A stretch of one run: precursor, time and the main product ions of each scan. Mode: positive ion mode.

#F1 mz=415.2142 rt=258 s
105.0691 24
109.0663 21
125.0967 23
148.0454 21
171.0997 44
177.0909 21
211.1384 22
218.0797 35
223.0718 22
227.1254 100
261.1075 26
273.1287 21
275.1070 22
288.0978 24
327.1829 23
379.2558 23
397.2317 32
413.1790 42

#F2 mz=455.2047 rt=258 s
149.0947 26
165.9852 26
173.1274 35
180.0037 24
183.1004 24
199.1276 27
204.1086 26
215.0361 25
222.9649 24
254.1280 32
261.1052 100
336.1768 26
356.1984 37
357.1822 40
405.2340 26
415.1596 25
417.2444 25
453.2221 26

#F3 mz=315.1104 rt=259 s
105.0328 30
106.0312 6
125.0964 5
149.0581 100
150.0619 11
177.0901 22
178.0933 4
181.1043 4
186.1069 4
186.1367 5
187.1471 4
201.0835 4
203.0987 4
213.0668 6
220.1005 7
268.1539 5
281.1747 6
313.1604 20

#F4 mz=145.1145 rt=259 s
91.0525 13
103.0743 100
104.0767 14
105.0304 13
109.0619 14
109.0991 43
110.1003 12
115.0063 11
115.0735 37
117.0897 73
118.0624 15
121.9566 12
125.0920 13
127.1096 22
129.0181 11
129.1152 14

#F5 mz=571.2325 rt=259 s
160.9909 15
179.0008 13
183.0668 12
197.0108 25
201.0731 15
215.0184 13
217.0801 13
219.0881 17
237.0993 21
261.1073 17
337.1005 23
365.1324 15
377.1624 43
378.1615 21
395.1702 100
396.1722 18
413.1568 12
413.1882 13

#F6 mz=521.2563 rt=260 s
160.9892 10
161.9982 6
179.0001 20
183.0667 8
197.0105 8
215.0257 17
219.0878 11
237.0974 8
261.1063 7
263.2056 8
362.1706 7
377.1626 34
395.1720 100
396.1746 28
397.1740 7
505.3604 8
519.2817 8
519.3212 11

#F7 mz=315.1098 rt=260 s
105.0308 26
107.0477 12
139.1059 3
148.9661 4
149.0576 100
150.0591 11
171.1059 4
177.0896 15
211.0633 3
225.0449 4
229.0652 3
296.1818 3
313.1584 5

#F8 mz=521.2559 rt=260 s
105.0324 12
160.9906 14
178.9984 8
183.0681 9
185.1155 7
197.0105 12
201.0789 9
215.0202 11
219.0897 10
237.0980 18
255.1115 7
341.9427 7
377.1651 20
378.1647 7
395.1701 100
396.1761 16
413.1855 12
519.3094 10

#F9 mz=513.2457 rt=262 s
91.0487 33
101.0528 31
183.0663 32
204.1029 32
293.0967 36
317.0847 33
321.1067 100
327.1433 39
327.1790 45
337.0741 35
362.1289 32
369.1880 37
385.1889 47
387.2010 48
397.1106 32
460.2799 47
489.3062 37
495.3173 39

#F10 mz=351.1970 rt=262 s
95.0878 56
105.0324 37
115.0755 44
149.0543 42
169.0369 40
180.0063 40
186.1187 42
201.1160 42
206.1445 49
269.0663 46
295.2245 40
296.2246 74
309.0643 42
313.2130 51
323.2283 44
333.2523 42
349.1488 68
349.1971 100

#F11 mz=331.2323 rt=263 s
105.0321 24
106.0400 4
135.0072 4
149.0577 100
150.0600 9
167.1038 6
173.1264 6
185.1093 4
191.1776 4
201.1099 7
211.0980 4
218.0729 4
236.0841 6
259.2131 7
277.2099 7
290.1294 4
293.2147 6
295.2268 19

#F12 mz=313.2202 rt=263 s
105.0318 57
109.1014 6
127.1102 6
149.0573 100
150.0606 7
155.1055 6
160.9926 6
166.0594 6
167.1449 6
177.0935 13
197.0582 6
211.1611 6
215.0212 6
223.0807 11
233.0938 7
252.0500 6
293.2030 10
311.1415 7

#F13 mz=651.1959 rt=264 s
155.0868 5
177.1053 5
197.0107 5
213.1087 5
223.0629 5
287.1603 5
313.1588 6
325.9613 8
337.1010 100
338.1034 22
339.1120 14
351.2216 5
361.1006 5
365.1310 8
383.2014 5
414.9732 5
462.2912 5
532.2803 6

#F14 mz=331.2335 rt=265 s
105.0318 40
113.0929 21
149.0578 100
149.0931 9
150.0608 10
151.0945 10
161.0941 8
165.1273 8
167.1027 10
169.1191 11
177.0871 35
185.1140 15
211.1274 16
277.2141 26
293.2077 12
294.2133 9
295.2251 47
296.2264 9

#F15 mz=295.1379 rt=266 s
94.0708 67
161.1313 60
167.1115 64
183.0950 58
195.1343 76
205.0726 60
211.0733 91
225.1880 58
253.0147 78
255.2621 76
257.2497 82
274.0815 78
277.1023 96
277.2160 100
279.0527 67
285.0719 62
288.9520 62
293.1674 71

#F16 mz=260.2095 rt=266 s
95.0858 14
102.0585 9
106.0843 100
107.0867 18
128.0624 12
139.0730 11
155.1380 17
179.0074 10
181.1284 11
199.0559 11
199.1657 29
200.1694 27
217.0816 25
218.0891 11
225.1466 10
239.0473 10
242.2124 11
258.0796 11

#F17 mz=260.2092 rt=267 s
103.0794 27
106.0861 100
123.0413 20
139.0698 19
159.1087 16
165.0643 18
183.1003 20
183.1299 17
188.1711 18
199.1678 22
212.2028 17
217.0819 22
217.9789 17
225.0687 18
225.1462 18
245.1661 19
258.0828 24
258.1784 18

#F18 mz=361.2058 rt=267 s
105.0320 39
106.0374 4
143.1031 42
144.1062 5
163.0731 100
164.0769 16
165.0949 4
177.0894 4
185.0803 3
201.1115 6
250.0842 4
271.1555 6
288.0909 4
299.2750 6
321.1093 7
354.1524 3
358.2876 4
359.3024 4

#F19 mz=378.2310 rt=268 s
111.0412 13
143.1057 100
144.1087 17
183.1046 8
185.0370 7
185.1218 9
201.1086 33
219.1281 7
259.1954 7
271.1518 40
272.1565 12
273.1671 12
282.1494 8
287.0760 7
336.1439 8
343.2015 10
358.2274 8
362.2802 8

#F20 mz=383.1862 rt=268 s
105.0356 22
105.0670 20
123.1119 19
175.1080 20
181.0829 20
207.1076 22
216.1336 24
228.0582 21
238.1137 20
284.0925 21
288.1009 100
289.1751 29
293.2076 19
297.0979 20
306.1700 20
307.2285 19
360.2509 20
381.2242 31

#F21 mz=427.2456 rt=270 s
99.0423 16
105.0309 16
107.0832 17
127.1102 21
164.0900 15
215.1760 15
233.0761 36
237.1269 15
239.1211 16
241.0958 15
272.1996 18
299.0869 18
328.0969 16
333.6880 17
377.2661 24
395.2767 16
425.2088 100
425.2487 19

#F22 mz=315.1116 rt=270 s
105.0317 31
106.0352 6
124.0424 7
148.8205 9
149.0585 100
150.0605 14
150.1380 7
151.0675 7
161.0910 6
165.0336 6
177.0882 21
179.1031 6
189.0367 6
204.1398 7
227.1315 6
228.1393 7
277.1089 7
313.1586 25

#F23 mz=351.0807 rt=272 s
105.0312 53
125.0697 16
129.0475 16
154.1277 20
177.0880 100
193.0984 16
196.0937 18
247.0906 20
251.1134 16
267.0286 16
283.0280 20
296.1851 17
303.1267 16
316.2073 19
333.1035 15
340.0922 16
349.1946 72
349.2681 15

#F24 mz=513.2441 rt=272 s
135.0811 24
147.9874 23
163.0756 27
183.0977 24
197.0148 27
227.1315 24
269.0858 26
285.1861 27
298.1627 24
300.1124 27
311.1229 24
321.1067 100
384.1244 24
408.2171 26
445.1574 26
463.3476 24
477.2758 33
510.2886 43

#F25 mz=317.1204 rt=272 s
105.0327 41
139.1106 5
143.0803 5
148.8763 5
149.0573 100
150.0609 15
171.0669 5
177.0878 18
199.0615 6
212.9971 5
215.0185 5
253.0167 5
265.2221 6
269.0728 7
275.0377 9
279.0526 6
281.1880 5
298.0735 5

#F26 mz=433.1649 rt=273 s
105.0290 88
106.0373 64
129.0587 62
133.0989 52
153.0214 57
163.0803 50
179.0021 57
185.9306 50
245.1418 100
246.0510 57
255.1622 55
297.0548 55
317.1024 52
334.0865 55
334.1493 55
359.1046 55
377.2081 69
414.2727 52

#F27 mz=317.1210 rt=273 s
105.0318 20
106.0346 9
107.0490 6
108.0924 5
120.0560 6
147.1155 7
149.0573 100
150.0612 17
151.0626 6
152.0564 6
157.1162 5
177.0882 30
177.1105 6
199.1372 6
223.0806 7
227.0616 6
255.1336 10
315.1264 6

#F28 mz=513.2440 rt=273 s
105.0650 38
107.0839 40
129.0519 43
134.1123 43
161.1339 37
193.0846 40
216.9293 42
217.1197 38
291.1529 38
295.1971 38
303.0298 35
303.1959 40
321.1062 100
348.1135 50
357.1294 35
366.1304 37
393.1348 40
511.2529 58

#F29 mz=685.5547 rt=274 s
145.0322 9
147.0794 8
163.0805 9
183.1719 9
224.1302 8
231.0706 9
240.2291 100
241.2323 25
269.1073 12
275.1498 9
343.2905 52
344.2924 33
365.1332 12
365.2719 10
383.1625 9
489.2852 12
535.3073 9
636.4544 9

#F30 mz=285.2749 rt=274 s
105.0298 14
106.0864 24
109.0974 11
139.1035 13
144.1095 16
191.1221 15
193.1205 12
200.1261 12
213.1713 14
215.1731 14
223.0629 12
231.8358 12
237.0932 14
240.2295 100
241.2341 15
243.2238 14
252.1384 13
275.0970 12

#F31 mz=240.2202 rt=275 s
105.0315 81
106.0332 11
107.0860 11
117.0880 13
121.0987 20
141.0920 14
145.1160 9
150.0211 10
157.1187 12
163.0728 100
164.0767 29
179.0047 11
183.1716 11
197.0749 10
201.1906 10
219.1929 10
221.2227 10
224.1212 10

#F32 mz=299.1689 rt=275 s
105.0711 26
111.1187 26
121.1039 25
122.1081 26
123.0413 40
127.0317 33
129.0700 43
163.1490 28
165.0858 25
177.0884 100
202.1873 26
212.1044 30
257.2461 55
276.2491 26
279.0450 26
279.1048 26
279.2344 26
295.0605 32

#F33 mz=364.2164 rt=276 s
129.0896 100
151.0724 7
165.0780 7
183.1353 7
185.0992 7
201.1094 52
222.1640 8
232.0780 10
243.0940 19
251.0422 29
266.0872 8
273.1647 13
289.1277 7
289.6892 7
329.1913 27
347.2039 9
347.3089 7
362.1174 7

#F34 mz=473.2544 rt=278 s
101.0585 12
111.0423 29
119.0837 3
129.0531 11
165.0894 4
183.0984 6
201.1106 66
202.1124 8
255.1565 15
265.1174 3
273.1667 14
345.2215 3
401.2148 100
402.2186 23

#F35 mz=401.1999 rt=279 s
101.0570 7
103.0532 3
111.0419 19
129.0520 19
137.0957 5
139.1129 3
165.0888 6
183.1007 15
201.1102 100
202.1138 10
203.1111 3
207.1333 5
255.1574 15
265.1135 12
273.1663 19
274.1687 4
399.2309 7
399.3035 4

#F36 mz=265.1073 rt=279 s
111.0418 9
121.0602 8
123.0097 10
129.0204 15
139.0056 12
147.0301 18
147.0469 20
159.0296 13
165.0407 9
166.9995 17
174.0714 9
185.0117 39
202.0627 10
203.0216 43
221.0299 18
229.0875 100
257.0686 79
258.0716 9

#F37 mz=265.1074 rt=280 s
101.0608 34
105.0324 34
111.0409 52
149.0202 37
159.1112 30
166.9965 34
169.0369 31
174.0677 40
177.0406 30
185.0100 86
203.0182 92
213.1045 33
220.1948 36
221.0333 55
229.0878 100
235.9894 42
257.0652 34
263.1171 59

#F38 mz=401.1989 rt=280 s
130.0567 55
147.0938 39
181.1203 39
182.9874 31
201.1127 100
202.1081 49
216.0664 37
217.0816 31
221.1015 34
257.1382 38
258.1243 34
265.1178 76
273.1637 34
296.0962 38
366.2322 37
381.3200 42
399.2228 32
399.3068 54

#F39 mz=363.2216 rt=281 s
106.0349 23
111.0415 18
155.0685 15
163.0740 70
163.1311 52
164.0768 54
173.0773 14
183.0999 23
201.1100 100
202.1132 21
217.1060 16
243.0950 14
245.1350 42
255.1551 23
265.1151 20
273.1693 13
345.2247 28
346.2303 15

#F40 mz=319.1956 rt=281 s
105.0320 21
123.0392 6
125.0920 7
143.1002 15
177.0883 100
178.0922 18
199.0937 28
201.1042 8
222.1042 7
228.0193 7
235.0564 6
237.0978 7
252.0647 7
253.0717 9
262.9983 11
280.0523 6
301.1962 7
314.0494 7

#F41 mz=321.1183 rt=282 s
91.0569 4
104.9530 4
105.0310 23
106.0332 11
111.0789 4
123.0421 8
127.0385 10
135.1158 4
145.0470 6
147.0456 4
177.0888 100
178.0928 12
178.1573 5
199.0941 48
217.0495 4
235.0577 5
299.0793 9
319.1880 5

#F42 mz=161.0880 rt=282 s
91.0547 7
103.0530 9
105.0319 100
105.0681 16
115.0526 23
117.0677 29
118.0744 32
119.0805 8
120.9902 8
127.9724 7
131.0449 8
132.0871 8
133.0980 14
133.1219 8
146.0699 43
147.0702 8
159.0310 9
159.0862 13

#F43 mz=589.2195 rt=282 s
161.0957 24
162.0950 10
178.9976 14
197.0095 10
217.0522 19
227.1282 10
235.0625 25
236.0658 13
253.0713 41
271.0831 45
365.1330 37
366.1402 12
395.1617 10
411.1465 15
429.1530 100
430.1578 19
431.1687 22
589.2227 10

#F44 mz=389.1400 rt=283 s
91.0544 100
105.0324 86
149.0202 71
149.0623 48
205.0811 52
223.0760 50
227.1284 46
239.1610 46
251.0434 44
273.0333 69
293.0864 52
300.1123 48
324.2441 44
332.1028 44
372.0708 44
373.2875 44
386.2157 50
387.1753 69

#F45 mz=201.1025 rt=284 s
101.0580 93
102.0624 9
105.0350 19
111.0422 97
112.0464 19
114.0913 9
129.0524 100
130.0553 18
137.0931 10
138.1017 10
140.1042 10
147.0636 14
157.0133 17
159.0259 9
177.0706 11
185.0115 16
189.0203 9
199.0447 9

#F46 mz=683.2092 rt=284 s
141.0208 31
160.9902 30
163.0729 14
167.0006 30
177.0869 20
179.0001 22
185.0092 51
197.0087 28
203.0197 25
239.0567 37
257.0655 36
258.0717 13
275.0771 18
345.1283 91
361.1007 97
362.1031 30
365.1332 40
379.1021 100

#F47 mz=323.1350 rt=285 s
105.0319 18
123.0419 3
177.0888 100
178.0924 12
201.1101 12

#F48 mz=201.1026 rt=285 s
99.0436 24
101.0573 100
105.0299 50
107.0490 37
109.0972 24
111.0432 79
116.9998 36
129.0531 84
145.9363 26
147.0684 33
156.1334 26
157.0176 28
166.9984 29
168.0973 36
178.0591 27
185.0139 55
189.0367 28
199.0615 34

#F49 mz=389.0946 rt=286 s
105.0732 13
108.0862 13
123.0722 13
136.0812 13
138.0971 14
149.0194 23
151.1213 16
153.0214 14
165.0847 13
167.0293 13
209.1210 13
212.0755 14
221.1932 13
230.1105 15
273.0244 100
293.1205 13
345.1265 19
387.1728 37

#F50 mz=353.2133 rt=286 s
137.0989 41
149.0632 56
161.0961 41
176.0327 41
177.0868 57
187.9640 48
197.0107 43
214.1332 43
217.0788 39
225.0956 52
263.0830 41
268.2158 43
275.0808 78
295.1152 41
305.1655 43
323.1068 44
351.1600 57
351.2204 100

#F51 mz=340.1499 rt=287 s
105.0319 43
106.0373 6
130.0726 6
149.0571 9
158.1072 6
163.0735 100
177.0898 92
189.0422 6
189.0920 7
195.0990 10
223.0777 7
275.2026 6
282.1724 6
296.1578 7
300.1985 6
337.1035 7
338.1065 44
338.3331 8

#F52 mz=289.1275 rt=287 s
106.0353 20
106.0833 23
109.1035 22
123.0436 21
123.0822 22
129.0531 29
151.1067 35
183.0972 37
201.1105 100
202.0630 21
205.0612 24
213.0378 23
249.1545 21
269.2711 27
271.2021 21
272.1668 21
273.1641 27
287.2732 33

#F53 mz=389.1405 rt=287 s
105.0293 26
131.1064 15
167.0344 18
177.0885 75
178.0928 22
179.0713 13
195.0983 12
223.0807 14
249.1357 13
251.0462 15
253.0547 12
268.1702 13
273.0225 27
277.0991 13
291.1666 12
292.1887 14
296.0997 13
387.1763 100

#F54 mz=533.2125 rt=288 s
107.0860 42
233.0744 43
233.2214 38
248.1544 38
289.1335 71
303.1649 39
337.0993 65
341.1299 39
345.2259 43
359.1387 53
359.2463 38
362.1152 39
373.2178 42
433.6594 61
497.3023 43
500.5005 39
515.3180 100
516.3262 50

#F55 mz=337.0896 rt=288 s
96.0888 7
111.0098 8
141.0503 6
155.1017 7
177.0889 29
193.0956 7
201.1145 7
222.0337 8
239.9704 7
291.1190 7
295.0741 12
296.8904 8
297.0635 13
314.0464 10
315.0870 7
315.6843 7
321.2047 7
335.2162 100

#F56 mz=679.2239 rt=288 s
133.0852 4
191.0649 4
243.1035 4
288.2841 6
300.1744 4
333.1628 6
335.2157 5
336.2152 6
337.1026 74
338.1042 16
340.1069 4
365.1328 100
366.1363 43
367.1400 6
439.2541 4
454.3616 4
496.2750 4
585.5232 5

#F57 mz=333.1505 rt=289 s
105.0315 33
106.0373 10
123.0127 6
123.0413 6
131.0813 5
139.0449 5
149.0566 100
150.0601 26
152.0564 5
168.1076 5
178.9945 5
204.0262 5
205.1637 5
209.0549 5
234.0388 5
235.0862 6
239.9642 5
245.0914 5

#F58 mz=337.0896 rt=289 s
149.0599 26
150.9821 8
165.1282 8
177.0885 9
181.0802 8
239.0873 8
243.1438 8
251.9774 9
263.0830 8
274.0922 8
281.0780 14
295.0249 13
298.0700 13
314.0578 11
318.1584 8
328.6698 8
335.1743 18
335.2172 100

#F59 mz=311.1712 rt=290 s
145.0993 8
149.0540 11
153.0517 14
163.0729 13
177.0877 22
191.1006 12
192.1051 10
209.1156 41
210.1190 10
223.0798 24
229.0248 9
237.1104 100
238.1133 28
255.1198 53
256.1241 9
275.1977 14
293.1763 20
294.1801 11

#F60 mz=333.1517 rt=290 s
105.0311 34
105.0671 6
106.0358 12
137.0919 5
149.0572 100
150.0604 14
150.0820 6
153.1223 6
163.0754 6
193.1012 5
196.9978 7
214.0663 5
234.0496 5
236.1005 8
269.1511 6
277.1056 5
295.0229 9
315.1724 5

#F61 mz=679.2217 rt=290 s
229.0351 3
336.2096 4
337.1025 49
338.1053 15
365.1334 100
366.1356 17
385.2552 3
677.4039 3

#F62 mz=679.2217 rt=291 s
139.1153 3
163.0755 3
168.1051 4
261.8205 3
265.8183 4
337.1022 54
338.1035 12
339.1178 5
365.1332 100
366.1351 31
430.2794 3
437.2315 4
505.7539 3
525.5363 3
526.1244 4
641.3342 5
676.3750 3
677.3732 4

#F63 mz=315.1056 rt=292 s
105.0309 51
107.0804 8
135.1181 8
149.0586 100
150.0595 24
153.0879 8
177.0891 28
179.1751 8
219.1283 10
226.1050 8
227.0746 10
249.1012 8
262.1390 8
279.1868 13
280.2585 17
281.2614 8
298.2703 13
313.1602 26

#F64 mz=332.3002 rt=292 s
105.0331 25
106.0330 3
107.0717 3
115.1087 3
117.0665 3
149.0579 100
150.0609 6
151.0750 4
155.1077 9
171.1398 3
217.9937 4
236.0836 3
244.0903 3
253.9918 4
257.9743 4
279.0817 4
295.1938 4
313.1989 4

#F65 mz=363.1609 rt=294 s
105.0318 17
106.0345 19
133.0645 5
163.0733 100
164.0770 49
165.0751 11
221.1666 6
230.1618 6
241.1021 10
241.1421 8
243.0992 9
263.0798 6
275.0971 6
335.6630 6
340.1729 6
350.6703 6
361.1227 8
361.2379 8

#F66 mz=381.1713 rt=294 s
95.0103 80
114.9828 83
143.0803 90
167.1054 77
169.0266 83
185.1101 77
194.1054 77
198.0166 83
217.0407 87
221.0454 83
231.1764 80
249.1513 87
250.0780 83
252.0658 100
280.1422 90
282.0802 77
284.6894 87
337.0961 90

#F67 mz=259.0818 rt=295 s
95.0878 35
105.0300 97
163.0780 30
164.0779 100
164.1435 35
173.1248 38
177.0884 62
196.0882 33
197.0191 38
202.9854 32
209.0607 32
217.0815 32
221.1459 36
226.0900 41
237.0627 38
239.0197 33
241.1514 32
257.2429 98

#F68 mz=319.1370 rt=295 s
105.0353 48
117.0730 54
168.9335 52
177.0815 50
179.0740 50
189.1086 78
190.1125 86
191.1446 48
197.1153 84
222.0811 52
232.0872 58
235.0893 54
236.9984 50
259.0981 100
284.1530 52
287.0728 48
297.0652 56
317.2883 70

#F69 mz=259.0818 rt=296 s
89.0583 44
95.0840 40
105.0287 63
111.0454 46
121.1040 40
123.0767 88
125.0927 60
136.9291 42
147.1060 42
162.0058 42
163.0729 49
164.0792 42
169.0990 42
173.0725 49
178.9989 72
201.1146 44
207.1363 44
217.0797 100

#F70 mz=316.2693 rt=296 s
105.0319 42
106.0363 10
119.0872 6
139.1083 6
149.0576 100
150.0601 20
163.0694 11
171.0956 10
175.1239 7
177.0885 20
186.0826 7
217.1960 8
259.0898 6
268.2680 7
280.2580 16
287.0762 7
298.2731 12
300.2848 7

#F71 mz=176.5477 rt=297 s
105.0316 100
106.0373 29
109.0993 29
128.0669 26
129.0249 32
141.0897 27
147.0264 27
151.0994 32
159.0009 25
170.0444 23
174.1098 35

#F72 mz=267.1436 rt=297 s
95.0859 56
101.0588 51
133.0623 49
135.0812 60
137.0687 56
149.0632 49
156.0317 49
169.0137 56
169.0499 64
179.1805 49
187.1445 49
193.0571 56
206.1132 53
209.1124 58
239.2258 56
265.1376 100
265.1781 96
265.2491 69

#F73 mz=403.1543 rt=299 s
101.0589 7
105.0314 15
111.0419 13
112.0449 6
129.0528 39
130.0560 12
147.0636 8
163.0757 14
164.0740 7
183.0999 17
201.1090 100
202.1117 22
255.1587 13
256.1595 8
286.1996 6
311.1445 10
329.1568 13
401.2157 46

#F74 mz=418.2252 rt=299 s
101.0581 5
111.0420 7
129.0530 10
183.1011 4
201.1098 42
202.1127 6
255.1575 7
311.1487 6
329.1571 23
330.1608 6
383.2011 5
401.2149 100
402.2165 23
403.2182 7

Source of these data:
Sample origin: Homo sapiens
MS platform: maXis
Preparation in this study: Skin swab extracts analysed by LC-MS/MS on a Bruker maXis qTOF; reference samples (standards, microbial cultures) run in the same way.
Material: skin swab
Project: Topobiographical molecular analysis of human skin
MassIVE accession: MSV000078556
